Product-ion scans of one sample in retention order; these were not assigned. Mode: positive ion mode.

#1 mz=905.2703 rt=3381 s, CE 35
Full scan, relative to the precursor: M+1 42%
|mz|rel_int %|
|:---|:---|
|291.1220|11|
|309.2151|4|
|417.0220|6|
|435.1418|22|
|453.1080|100|
|523.1803|4|
|598.9952|13|
|621.1410|4|
|687.1850|3|
|705.1871|7|
|723.3307|12|
|741.0323|21|
|743.1238|7|
|761.0314|6|
|869.1888|7|
|886.3768|11|
|887.2899|23|

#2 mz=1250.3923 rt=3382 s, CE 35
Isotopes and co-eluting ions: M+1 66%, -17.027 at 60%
|mz|rel_int %|
|:---|:---|
|785.1022|38|
|847.0217|41|
|1075.8148|100|
|1189.1976|81|
|1208.2915|38|
|1233.6628|38|

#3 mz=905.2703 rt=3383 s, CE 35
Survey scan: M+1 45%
|mz|rel_int %|
|:---|:---|
|291.0625|10|
|309.0360|7|
|399.1266|4|
|416.7991|5|
|435.0735|13|
|453.1343|100|
|455.1744|4|
|479.0600|4|
|559.4053|3|
|599.0198|20|
|687.0912|5|
|723.0508|9|
|741.0773|14|
|843.1478|4|
|868.7610|4|
|869.4627|6|
|886.7808|10|

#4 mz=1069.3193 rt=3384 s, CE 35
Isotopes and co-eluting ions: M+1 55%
|mz|rel_int %|
|:---|:---|
|539.2217|67|
|584.3877|100|
|907.0533|89|
|1007.3705|66|

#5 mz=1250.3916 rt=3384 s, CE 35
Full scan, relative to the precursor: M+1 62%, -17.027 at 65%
|mz|rel_int %|
|:---|:---|
|906.2002|100|
|1071.7142|47|
|1075.7278|68|
|1117.7922|68|

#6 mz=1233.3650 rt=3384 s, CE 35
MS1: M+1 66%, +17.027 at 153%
|mz|rel_int %|
|:---|:---|
|790.4524|100|
|1160.5530|37|

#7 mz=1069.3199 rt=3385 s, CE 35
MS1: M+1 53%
|mz|rel_int %|
|:---|:---|
|429.2368|52|
|451.3222|25|
|494.2534|32|
|595.3735|100|
|964.9808|49|
|1050.6650|73|

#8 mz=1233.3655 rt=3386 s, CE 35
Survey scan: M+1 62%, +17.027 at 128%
|mz|rel_int %|
|:---|:---|
|554.2842|75|
|906.1820|100|

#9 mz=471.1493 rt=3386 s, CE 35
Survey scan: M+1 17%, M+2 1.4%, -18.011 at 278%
|mz|rel_int %|
|:---|:---|
|146.9450|12|
|260.7637|13|
|272.2945|10|
|321.0264|6|
|333.2968|5|
|391.1954|8|
|435.6561|5|
|437.0837|7|
|441.0073|5|
|445.2083|6|
|454.3681|100|
|458.1233|3|
|463.2451|4|

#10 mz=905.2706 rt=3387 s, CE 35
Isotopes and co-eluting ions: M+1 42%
|mz|rel_int %|
|:---|:---|
|256.2027|8|
|291.3250|14|
|334.2039|5|
|399.1688|7|
|416.4087|6|
|435.3808|24|
|436.4206|9|
|453.1221|100|
|454.2230|57|
|472.2949|7|
|580.1227|15|
|600.1704|16|
|724.2167|17|
|742.2542|11|
|744.2171|8|
|804.2095|12|
|869.8603|7|
|888.1043|45|

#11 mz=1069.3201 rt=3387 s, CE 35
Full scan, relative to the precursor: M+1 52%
|mz|rel_int %|
|:---|:---|
|1041.2468|100|

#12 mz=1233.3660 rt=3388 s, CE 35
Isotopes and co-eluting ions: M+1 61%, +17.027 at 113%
|mz|rel_int %|
|:---|:---|
|617.1345|100|

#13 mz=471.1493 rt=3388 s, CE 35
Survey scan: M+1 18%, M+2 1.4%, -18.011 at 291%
|mz|rel_int %|
|:---|:---|
|199.1201|5|
|435.2911|3|
|436.3094|5|
|445.2684|4|
|453.9938|100|
|454.9869|4|

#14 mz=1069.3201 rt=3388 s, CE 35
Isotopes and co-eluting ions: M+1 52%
|mz|rel_int %|
|:---|:---|
|699.5596|100|
|790.4794|79|

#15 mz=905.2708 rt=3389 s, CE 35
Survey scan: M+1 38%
|mz|rel_int %|
|:---|:---|
|291.0907|15|
|292.0768|8|
|435.6818|15|
|453.1179|100|
|454.0657|52|
|455.9653|5|
|580.0053|12|
|598.8915|8|
|600.3605|10|
|650.4203|4|
|705.9221|11|
|730.0750|8|
|741.6060|18|
|742.3010|19|
|761.6650|9|
|785.9766|5|
|869.9908|18|
|888.1502|27|

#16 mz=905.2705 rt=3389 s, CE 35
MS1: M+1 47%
|mz|rel_int %|
|:---|:---|
|310.8901|10|
|334.2509|10|
|378.6677|14|
|418.1304|45|
|453.1384|94|
|454.0830|100|
|519.1339|22|
|542.2272|10|
|582.0356|16|
|599.5865|26|
|680.6457|16|
|708.3078|19|
|742.2824|30|
|743.8336|31|
|761.5156|28|
|804.3660|14|
|870.1763|23|
|887.9122|65|

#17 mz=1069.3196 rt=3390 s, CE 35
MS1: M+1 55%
|mz|rel_int %|
|:---|:---|
|646.5326|100|
|672.2802|17|
|907.9222|16|
|1051.7327|14|

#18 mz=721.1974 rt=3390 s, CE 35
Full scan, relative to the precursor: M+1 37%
|mz|rel_int %|
|:---|:---|
|271.0597|100|
|433.1320|5|
|473.2053|3|
|475.2231|3|
|519.0922|47|
|635.0849|8|

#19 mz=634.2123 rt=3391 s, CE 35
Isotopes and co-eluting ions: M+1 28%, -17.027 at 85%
|mz|rel_int %|
|:---|:---|
|291.1074|5|
|309.2176|3|
|453.3079|11|
|454.1923|4|
|455.0609|7|
|463.1185|10|
|472.1406|35|
|491.0693|7|
|523.1434|4|
|545.1267|15|
|553.1103|10|
|554.0609|100|
|554.7119|3|
|592.5643|4|
|605.2230|3|
|618.2781|12|

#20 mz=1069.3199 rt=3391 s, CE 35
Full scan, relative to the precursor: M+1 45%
|mz|rel_int %|
|:---|:---|
|442.2224|69|
|904.5671|100|

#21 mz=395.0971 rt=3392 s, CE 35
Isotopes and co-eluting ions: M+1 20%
|mz|rel_int %|
|:---|:---|
|118.9896|5|
|147.0031|100|
|231.0847|5|
|291.1769|10|
|377.1491|11|

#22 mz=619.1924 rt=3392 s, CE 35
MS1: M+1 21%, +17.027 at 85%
|mz|rel_int %|
|:---|:---|
|269.1144|30|
|360.3900|14|
|363.2562|32|
|421.3177|26|
|469.1901|19|
|483.2250|42|
|509.2656|15|
|583.4870|30|
|586.3351|20|
|601.2933|100|

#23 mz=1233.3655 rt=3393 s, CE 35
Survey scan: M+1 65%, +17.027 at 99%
|mz|rel_int %|
|:---|:---|
|512.8347|48|
|598.7642|23|
|742.3455|36|
|907.1047|100|
|927.3716|34|

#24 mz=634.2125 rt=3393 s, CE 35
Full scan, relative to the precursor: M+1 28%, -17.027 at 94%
|mz|rel_int %|
|:---|:---|
|271.1032|80|
|375.4226|19|
|607.4816|54|
|616.1461|43|
|616.9788|100|
|617.6582|21|

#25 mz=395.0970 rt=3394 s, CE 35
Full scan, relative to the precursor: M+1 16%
|mz|rel_int %|
|:---|:---|
|119.0306|4|
|146.9685|100|
|164.8969|4|
|231.0900|9|
|291.1063|11|
|377.2029|15|

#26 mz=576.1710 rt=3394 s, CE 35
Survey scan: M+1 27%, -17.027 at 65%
|mz|rel_int %|
|:---|:---|
|255.0696|5|
|327.0738|10|
|395.0734|100|
|557.2426|4|
|558.1866|7|

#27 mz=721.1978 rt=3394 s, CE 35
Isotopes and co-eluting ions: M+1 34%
|mz|rel_int %|
|:---|:---|
|271.0559|100|
|433.1798|4|
|473.2192|3|
|475.1229|3|
|519.0848|43|
|635.0737|9|

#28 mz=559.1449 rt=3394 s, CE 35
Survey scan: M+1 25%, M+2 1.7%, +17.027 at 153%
|mz|rel_int %|
|:---|:---|
|200.7621|9|
|235.1588|11|
|265.2173|6|
|281.3326|8|
|327.1483|11|
|341.3151|9|
|343.0626|11|
|351.3651|8|
|365.3683|13|
|385.1005|7|
|395.1031|24|
|396.2568|21|
|407.2632|8|
|415.0090|7|
|436.2243|10|
|516.3306|17|
|523.2640|50|
|541.0479|100|

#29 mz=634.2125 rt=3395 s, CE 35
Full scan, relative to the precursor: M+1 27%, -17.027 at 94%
|mz|rel_int %|
|:---|:---|
|333.0311|100|
|453.0486|59|
|464.3384|36|
|574.2729|54|
|575.3658|64|
|589.5453|44|
|590.3671|26|

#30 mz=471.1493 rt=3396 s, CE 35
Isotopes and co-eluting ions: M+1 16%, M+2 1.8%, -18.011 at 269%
|mz|rel_int %|
|:---|:---|
|208.9858|36|
|287.9564|38|
|303.1202|59|
|312.1457|76|
|349.3758|59|
|367.1122|54|
|369.2424|41|
|399.0139|25|
|412.1137|27|
|430.3011|22|
|435.3859|95|
|437.3658|38|
|438.3605|38|
|443.2738|33|
|453.4644|100|

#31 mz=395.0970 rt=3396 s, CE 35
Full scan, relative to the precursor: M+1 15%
|mz|rel_int %|
|:---|:---|
|119.0107|4|
|146.9268|100|
|165.0561|4|
|231.1123|8|
|291.1451|10|
|377.1529|13|

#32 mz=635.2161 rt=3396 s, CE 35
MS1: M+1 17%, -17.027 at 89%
|mz|rel_int %|
|:---|:---|
|215.7972|10|
|369.4560|7|
|441.3611|11|
|451.2771|10|
|524.3275|6|
|575.4233|29|
|589.6945|17|
|600.2289|6|
|603.1583|20|
|606.2689|27|
|607.0706|15|
|616.9794|100|
|617.7825|14|

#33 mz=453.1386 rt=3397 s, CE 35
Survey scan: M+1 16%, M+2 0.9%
|mz|rel_int %|
|:---|:---|
|147.0724|100|
|165.0621|7|
|231.0376|6|
|255.0890|6|
|271.1753|7|
|288.9506|5|
|291.1128|82|
|309.0846|18|
|351.1627|8|
|417.0697|4|
|434.9738|15|

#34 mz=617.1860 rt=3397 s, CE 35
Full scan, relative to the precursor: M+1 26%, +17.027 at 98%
|mz|rel_int %|
|:---|:---|
|367.3479|53|
|433.1803|37|
|434.8100|39|
|453.0574|37|
|463.4389|61|
|464.7997|39|
|498.9395|26|
|521.2161|48|
|545.3852|44|
|571.4800|100|
|575.2194|64|
|599.2819|70|

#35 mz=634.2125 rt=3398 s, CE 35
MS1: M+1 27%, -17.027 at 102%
|mz|rel_int %|
|:---|:---|
|453.3130|52|
|602.0944|64|
|615.9782|100|
|616.5884|52|
|617.4612|52|

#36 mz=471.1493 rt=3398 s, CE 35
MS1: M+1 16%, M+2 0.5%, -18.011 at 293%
|mz|rel_int %|
|:---|:---|
|267.2597|19|
|276.1903|56|
|287.0323|36|
|317.1534|62|
|367.1426|19|
|373.3369|29|
|396.0821|24|
|397.1944|27|
|406.9750|23|
|409.2140|40|
|411.3439|70|
|412.4039|42|
|413.4684|20|
|423.3855|28|
|427.2134|60|
|435.3528|26|
|443.2716|22|
|453.4987|100|

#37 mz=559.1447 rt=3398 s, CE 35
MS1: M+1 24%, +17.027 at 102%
|mz|rel_int %|
|:---|:---|
|196.8488|5|
|215.1738|14|
|253.2100|5|
|258.2827|4|
|289.2208|5|
|289.9486|7|
|327.2679|5|
|359.2584|5|
|395.1017|11|
|411.2659|7|
|433.2399|4|
|458.5505|4|
|464.1935|9|
|468.4463|4|
|512.3397|7|
|523.1917|42|
|527.4979|6|
|541.1943|100|

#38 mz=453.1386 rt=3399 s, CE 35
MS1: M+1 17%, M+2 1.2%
|mz|rel_int %|
|:---|:---|
|146.9652|100|
|164.9881|7|
|187.1053|4|
|231.0889|5|
|255.0372|6|
|271.1340|8|
|288.9968|5|
|291.1537|71|
|309.0407|20|
|351.2128|8|
|417.0431|5|
|435.0424|14|

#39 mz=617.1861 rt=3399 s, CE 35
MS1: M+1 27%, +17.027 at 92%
|mz|rel_int %|
|:---|:---|
|201.0945|12|
|329.2709|22|
|361.2193|11|
|367.2739|11|
|435.1931|100|
|463.3306|14|
|483.3588|16|
|513.5161|24|
|599.0938|86|
|603.4509|17|

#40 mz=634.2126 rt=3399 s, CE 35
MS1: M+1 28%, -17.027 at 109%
|mz|rel_int %|
|:---|:---|
|542.5828|68|
|602.2690|100|
|606.2413|85|
|617.5865|54|

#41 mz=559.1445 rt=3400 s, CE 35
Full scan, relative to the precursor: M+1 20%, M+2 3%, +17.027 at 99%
|mz|rel_int %|
|:---|:---|
|213.2285|15|
|233.2485|21|
|255.2215|8|
|260.9170|11|
|280.3421|15|
|321.0746|9|
|363.3815|21|
|391.1745|9|
|395.4174|7|
|396.2094|33|
|407.4472|7|
|421.4301|9|
|463.3235|11|
|479.3339|17|
|512.0405|7|
|523.4079|47|
|541.3726|100|
|545.3679|9|

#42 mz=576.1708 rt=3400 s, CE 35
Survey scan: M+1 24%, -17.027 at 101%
|mz|rel_int %|
|:---|:---|
|255.1233|4|
|359.0505|5|
|395.2010|100|

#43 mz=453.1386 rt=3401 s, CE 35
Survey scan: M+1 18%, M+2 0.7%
|mz|rel_int %|
|:---|:---|
|146.9656|100|
|165.0004|5|
|231.0891|5|
|255.0466|8|
|271.0862|8|
|288.8743|4|
|291.1081|55|
|308.9980|12|
|351.1685|12|
|417.2810|4|
|435.0233|12|

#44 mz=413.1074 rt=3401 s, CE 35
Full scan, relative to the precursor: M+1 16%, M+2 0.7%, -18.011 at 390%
|mz|rel_int %|
|:---|:---|
|146.9299|3|
|395.0030|100|

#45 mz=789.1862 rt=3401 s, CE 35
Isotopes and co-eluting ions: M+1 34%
|mz|rel_int %|
|:---|:---|
|231.0329|15|
|255.0917|13|
|273.1998|8|
|321.0505|7|
|339.0538|6|
|359.1116|6|
|377.0869|17|
|395.1047|100|
|424.9568|24|
|541.0335|21|
|589.0578|7|
|607.1661|34|
|625.2820|18|
|685.1776|22|
|703.2613|7|
|727.1613|37|
|753.0339|62|
|771.1594|29|

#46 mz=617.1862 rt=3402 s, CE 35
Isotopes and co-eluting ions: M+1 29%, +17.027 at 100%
|mz|rel_int %|
|:---|:---|
|327.3112|27|
|366.8576|20|
|369.4320|23|
|435.0624|29|
|450.8100|22|
|452.8799|14|
|463.0402|20|
|521.2444|13|
|543.3094|22|
|575.2339|15|
|588.7437|41|
|598.9492|100|
|602.2932|65|

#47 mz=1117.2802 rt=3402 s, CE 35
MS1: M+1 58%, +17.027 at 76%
|mz|rel_int %|
|:---|:---|
|1029.2375|100|

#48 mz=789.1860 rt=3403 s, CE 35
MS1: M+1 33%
|mz|rel_int %|
|:---|:---|
|231.0178|15|
|255.0922|13|
|273.1336|8|
|320.9653|8|
|339.1394|6|
|359.0796|10|
|377.1031|17|
|395.0804|100|
|425.1013|27|
|541.0677|21|
|589.1184|5|
|607.0522|32|
|625.1368|29|
|685.1785|23|
|727.0450|42|
|753.1176|68|
|770.4130|4|
|771.0568|31|

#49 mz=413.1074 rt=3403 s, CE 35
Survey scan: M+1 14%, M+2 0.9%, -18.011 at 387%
|mz|rel_int %|
|:---|:---|
|147.0561|4|
|395.0313|100|

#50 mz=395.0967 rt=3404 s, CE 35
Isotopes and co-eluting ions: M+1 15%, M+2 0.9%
|mz|rel_int %|
|:---|:---|
|119.0305|4|
|126.9506|4|
|146.9982|100|
|147.9347|52|
|164.9944|3|
|231.0276|4|
|232.1052|4|
|291.0977|6|
|292.1636|10|
|377.0582|5|
|378.1753|13|

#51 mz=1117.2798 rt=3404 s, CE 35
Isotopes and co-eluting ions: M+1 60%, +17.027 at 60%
|mz|rel_int %|
|:---|:---|
|502.6223|60|
|571.4562|31|
|618.0425|100|

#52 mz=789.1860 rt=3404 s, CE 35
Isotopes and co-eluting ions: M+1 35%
|mz|rel_int %|
|:---|:---|
|231.0428|16|
|255.0883|14|
|273.0901|7|
|320.9774|7|
|339.0513|8|
|359.1158|9|
|376.9857|17|
|395.0823|100|
|425.1316|27|
|541.1398|22|
|607.1141|34|
|625.2897|23|
|685.2137|27|
|703.1166|6|
|727.2208|31|
|752.5041|8|
|753.1822|55|
|770.9362|34|

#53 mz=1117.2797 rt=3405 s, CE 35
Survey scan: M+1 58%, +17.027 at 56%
|mz|rel_int %|
|:---|:---|
|599.4639|100|

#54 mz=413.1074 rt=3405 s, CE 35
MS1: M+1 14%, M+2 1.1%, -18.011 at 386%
|mz|rel_int %|
|:---|:---|
|395.0143|100|

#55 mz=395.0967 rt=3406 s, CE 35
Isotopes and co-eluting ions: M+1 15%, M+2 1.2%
|mz|rel_int %|
|:---|:---|
|119.0060|5|
|127.0189|4|
|146.9428|100|
|147.9523|55|
|164.9953|4|
|230.9838|5|
|232.0403|5|
|291.0508|8|
|292.0731|11|
|377.0890|6|
|378.2108|15|

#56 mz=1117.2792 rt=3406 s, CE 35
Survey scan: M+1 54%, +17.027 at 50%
|mz|rel_int %|
|:---|:---|
|956.0670|100|

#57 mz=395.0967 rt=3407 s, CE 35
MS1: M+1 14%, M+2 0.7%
|mz|rel_int %|
|:---|:---|
|118.9502|4|
|126.9875|3|
|146.9592|100|
|147.9362|45|
|164.9286|4|
|231.0335|4|
|231.9507|5|
|291.0807|7|
|292.1656|9|
|377.0810|7|
|378.1042|13|

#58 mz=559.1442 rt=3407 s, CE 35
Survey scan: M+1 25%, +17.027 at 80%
|mz|rel_int %|
|:---|:---|
|288.1123|100|
|396.2925|94|
|433.1606|21|
|478.3154|53|
|515.1016|35|
|524.1089|21|
|531.4240|95|
|541.1257|35|
|542.1661|71|
|543.3129|25|

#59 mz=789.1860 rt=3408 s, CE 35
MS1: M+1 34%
|mz|rel_int %|
|:---|:---|
|231.0610|9|
|254.9517|15|
|256.0522|16|
|378.2040|10|
|395.1456|85|
|396.1452|100|
|541.2360|25|
|542.1708|25|
|607.4173|14|
|608.2347|14|
|626.1470|11|
|686.2348|27|
|704.3553|11|
|728.1432|25|
|746.0746|12|
|753.6397|14|
|754.3112|20|
|772.0098|18|

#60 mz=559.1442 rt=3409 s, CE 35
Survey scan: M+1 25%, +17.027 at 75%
|mz|rel_int %|
|:---|:---|
|219.1842|31|
|285.2311|97|
|307.2285|20|
|316.1965|26|
|396.0085|18|
|433.0854|66|
|524.1718|26|
|529.1822|24|
|542.1827|100|

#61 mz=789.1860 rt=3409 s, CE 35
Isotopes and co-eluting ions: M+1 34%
|mz|rel_int %|
|:---|:---|
|255.1293|9|
|273.0952|10|
|377.1659|11|
|378.2984|20|
|395.0820|90|
|396.0693|100|
|426.2050|6|
|527.8619|6|
|541.5344|10|
|542.3015|13|
|608.0549|25|
|626.4783|8|
|685.3905|7|
|686.3267|16|
|704.0820|17|
|728.0897|22|
|754.0865|53|
|772.1955|29|

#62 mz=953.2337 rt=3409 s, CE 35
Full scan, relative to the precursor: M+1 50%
|mz|rel_int %|
|:---|:---|
|815.1069|100|
|867.4755|100|

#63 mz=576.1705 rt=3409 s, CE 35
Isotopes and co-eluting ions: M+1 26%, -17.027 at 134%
|mz|rel_int %|
|:---|:---|
|165.0263|9|
|348.4199|4|
|351.1954|4|
|359.9287|8|
|394.9975|69|
|396.2123|100|
|415.3174|3|
|465.0518|4|
|479.1677|4|
|499.3724|3|
|542.0825|5|
|557.3543|4|
|559.1433|47|

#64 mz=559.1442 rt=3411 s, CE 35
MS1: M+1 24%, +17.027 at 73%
|mz|rel_int %|
|:---|:---|
|242.1405|33|
|285.1312|18|
|396.1816|23|
|411.2284|22|
|429.7592|28|
|434.0432|39|
|438.3975|34|
|450.2422|32|
|455.1521|13|
|516.4224|20|
|519.4251|43|
|524.2278|100|
|530.2075|43|
|541.0605|79|
|543.2203|74|

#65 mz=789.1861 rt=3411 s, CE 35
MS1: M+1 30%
|mz|rel_int %|
|:---|:---|
|231.0592|18|
|255.1513|18|
|273.1133|9|
|377.0871|10|
|395.1056|100|
|396.1993|96|
|425.1639|12|
|540.9579|10|
|542.1082|37|
|607.2123|14|
|608.3458|20|
|626.2009|17|
|685.8180|24|
|686.4233|12|
|704.1341|18|
|728.0167|27|
|753.9483|57|
|772.0899|24|

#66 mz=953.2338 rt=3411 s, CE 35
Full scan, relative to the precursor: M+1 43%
|mz|rel_int %|
|:---|:---|
|676.4456|30|
|680.8581|30|
|718.5435|48|
|881.4338|100|
|921.2803|39|

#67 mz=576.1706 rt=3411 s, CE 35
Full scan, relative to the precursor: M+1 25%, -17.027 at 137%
|mz|rel_int %|
|:---|:---|
|165.9778|9|
|254.9603|8|
|340.9493|3|
|359.2294|3|
|359.8505|4|
|395.0613|57|
|396.0853|100|
|533.3577|5|
|541.4836|4|
|558.3410|4|
|559.3361|31|

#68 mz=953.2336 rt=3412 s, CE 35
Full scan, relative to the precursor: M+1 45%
|mz|rel_int %|
|:---|:---|
|571.8063|37|
|789.3995|56|
|893.3066|100|

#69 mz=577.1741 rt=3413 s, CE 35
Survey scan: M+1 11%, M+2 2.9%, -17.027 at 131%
|mz|rel_int %|
|:---|:---|
|166.1421|4|
|220.0412|5|
|256.0837|6|
|272.9029|4|
|359.0961|4|
|360.2272|3|
|395.2815|80|
|396.0754|100|
|518.4945|4|
|541.4843|5|
|559.5164|21|

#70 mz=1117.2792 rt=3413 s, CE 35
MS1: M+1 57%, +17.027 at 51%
|mz|rel_int %|
|:---|:---|
|617.5121|100|
|830.4856|28|

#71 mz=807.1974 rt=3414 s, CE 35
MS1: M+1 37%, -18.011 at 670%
|mz|rel_int %|
|:---|:---|
|271.2469|64|
|396.2640|12|
|488.4783|15|
|499.3955|30|
|501.0570|12|
|519.2350|100|
|569.6883|21|
|613.0330|25|
|631.3056|18|
|635.6634|14|
|645.5497|11|
|657.9340|11|
|668.6010|14|
|732.6959|24|
|762.4768|11|
|771.2806|24|
|788.9327|64|
|789.6653|19|

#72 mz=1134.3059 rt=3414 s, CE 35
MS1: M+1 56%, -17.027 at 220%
|mz|rel_int %|
|:---|:---|
|577.2849|84|
|810.0209|56|
|811.4389|100|

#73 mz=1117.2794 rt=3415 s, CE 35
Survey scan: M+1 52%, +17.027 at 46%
|mz|rel_int %|
|:---|:---|
|403.5290|64|
|617.0540|80|
|955.0522|100|

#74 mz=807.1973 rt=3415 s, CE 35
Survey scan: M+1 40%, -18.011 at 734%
|mz|rel_int %|
|:---|:---|
|249.0835|14|
|270.9839|85|
|301.2208|20|
|312.8925|45|
|433.2242|36|
|451.3453|14|
|492.4044|19|
|519.0026|100|
|522.7148|12|
|541.1902|22|
|549.2866|35|
|597.2465|25|
|613.2524|25|
|645.2502|23|
|673.5173|26|
|770.6533|21|
|788.8414|29|
|790.0607|32|

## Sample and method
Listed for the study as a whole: Petroselinum crispum, blank sample
Mass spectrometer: LTQ-FT (Thermo Fisher Scientific)
This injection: organism: Petroselinum crispum; cultivar: Paramount; tissue: shoot
Study: LC-MS analysis of parsley
Repository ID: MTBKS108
